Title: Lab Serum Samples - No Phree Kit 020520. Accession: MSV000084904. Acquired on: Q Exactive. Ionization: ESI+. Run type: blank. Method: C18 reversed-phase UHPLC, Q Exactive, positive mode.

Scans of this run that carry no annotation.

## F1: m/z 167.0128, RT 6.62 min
84.9382 / 12
84.9603 / 100
102.9486 / 20
102.9707 / 21
115.9643 / 14
125.9644 / 35
126.9724 / 16
142.9672 / 89
142.9782 / 14
143.9672 / 20

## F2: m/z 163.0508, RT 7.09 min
80.9457 / 14
84.9604 / 14
94.0291 / 21
98.9562 / 7
116.9664 / 35
135.0556 / 6
139.9822 / 100
140.0297 / 21
140.9826 / 9
163.0503 / 66

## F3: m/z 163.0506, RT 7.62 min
80.9458 / 16
84.9603 / 19
94.0293 / 25
98.9564 / 5
116.9665 / 32
135.0555 / 6
139.9823 / 100
140.0299 / 23
140.9827 / 13
163.0504 / 79

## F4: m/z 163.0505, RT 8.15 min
80.9457 / 18
84.9602 / 12
94.0294 / 24
113.9641 / 5
116.9664 / 37
135.0557 / 7
139.9822 / 100
140.0299 / 18
140.9816 / 11
163.0502 / 79

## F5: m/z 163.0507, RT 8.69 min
80.9458 / 17
84.9603 / 13
94.0293 / 25
116.9665 / 36
135.0551 / 6
139.9822 / 100
140.0300 / 20
140.9825 / 11
146.0236 / 6
163.0504 / 80

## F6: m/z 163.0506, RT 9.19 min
80.9456 / 16
84.9602 / 14
94.0292 / 21
98.9562 / 7
116.9663 / 31
135.0553 / 6
139.9822 / 100
140.0298 / 16
140.9823 / 10
163.0502 / 81

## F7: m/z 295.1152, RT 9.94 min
131.9059 / 7
237.1089 / 9
251.9399 / 8
253.8824 / 7
295.1151 / 100

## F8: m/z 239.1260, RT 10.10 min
81.0711 / 28
84.9602 / 56
89.0602 / 60
94.0292 / 83
103.0394 / 43
118.0655 / 55
123.0424 / 32
165.0889 / 100
181.0839 / 78
239.1260 / 96

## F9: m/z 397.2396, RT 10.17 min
123.0419 / 9
139.8962 / 7
140.8394 / 6
177.2285 / 6
209.0791 / 8
235.2742 / 8
283.1143 / 7
379.2263 / 21
382.0930 / 7
397.2374 / 100

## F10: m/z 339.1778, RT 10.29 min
93.8955 / 6
109.1012 / 6
157.0309 / 8
180.7899 / 5
251.1648 / 6
339.1777 / 100

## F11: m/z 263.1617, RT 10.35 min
84.9608 / 6
88.0909 / 5
123.0808 / 11
186.0764 / 8
204.0871 / 9
263.1616 / 100

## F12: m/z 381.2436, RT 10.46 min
97.9428 / 4
196.1053 / 3
204.1732 / 3
228.0496 / 4
345.0251 / 4
363.2330 / 5
381.2430 / 100

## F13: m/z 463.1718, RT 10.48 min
254.9774 / 17
268.9941 / 13
383.0974 / 33
397.1140 / 10
417.1369 / 10
422.1425 / 14
435.1540 / 12
440.1561 / 100
441.1574 / 11
458.1636 / 24

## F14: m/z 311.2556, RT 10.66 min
57.0706 / 5
69.0705 / 7
83.0859 / 7
95.0860 / 7
97.1019 / 5
109.1015 / 6
111.1172 / 4
123.0416 / 4
237.1100 / 6
311.2554 / 100

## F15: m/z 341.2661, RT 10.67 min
53.9753 / 2
57.0706 / 2
112.1233 / 2
123.0421 / 2
137.0574 / 2
138.9514 / 1
209.0789 / 3
316.9864 / 2
341.2663 / 100

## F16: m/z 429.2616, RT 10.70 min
109.1015 / 8
123.0423 / 13
221.7749 / 7
287.8690 / 8
301.1379 / 8
311.2944 / 9
315.0797 / 8
317.1361 / 15
371.1632 / 20
429.2604 / 100

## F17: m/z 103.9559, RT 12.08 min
50.9626 / 3
53.0031 / 4
53.9982 / 13
55.0186 / 11
59.0613 / 8
62.9298 / 100
63.0112 / 35
64.0190 / 23
77.0267 / 13
81.0215 / 15

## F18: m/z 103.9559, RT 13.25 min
53.0030 / 3
53.9982 / 7
55.0187 / 5
59.0611 / 3
62.9299 / 100
63.0111 / 22
64.0190 / 7
77.0266 / 7
81.0216 / 5

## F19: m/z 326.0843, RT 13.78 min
90.9772 / 100
104.9927 / 12
123.0416 / 11
137.0581 / 10
158.9641 / 16
222.0729 / 10
248.0515 / 18
264.0857 / 11
308.0746 / 34
326.0877 / 31

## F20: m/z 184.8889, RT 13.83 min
69.0706 / 12
83.0861 / 6
115.9646 / 6
117.9803 / 7
121.9668 / 7
133.9592 / 6
142.1590 / 9
156.9756 / 13
178.9561 / 7
184.8891 / 100

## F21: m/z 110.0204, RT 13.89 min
68.0502 / 2
69.0454 / 3
72.9378 / 3
77.9994 / 10
87.0046 / 100
88.0048 / 15
90.9483 / 2
94.0293 / 3
96.0098 / 12
97.0100 / 10

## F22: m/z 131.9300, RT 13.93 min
62.9298 / 41
73.0291 / 18
87.0047 / 27
88.0048 / 100
89.0025 / 48
90.9038 / 95
97.0100 / 63
98.0078 / 31
115.9643 / 21
121.9664 / 36

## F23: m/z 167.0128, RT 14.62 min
84.9604 / 100
102.9487 / 19
102.9708 / 18
115.9644 / 13
125.9644 / 38
126.9726 / 13
142.9672 / 97
143.9672 / 16
143.9755 / 12
144.9830 / 12

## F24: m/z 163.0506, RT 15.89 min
72.9379 / 6
80.9458 / 19
84.9604 / 17
94.0292 / 21
116.9664 / 28
139.9823 / 100
140.0300 / 17
140.9825 / 8
145.0396 / 6
163.0505 / 68
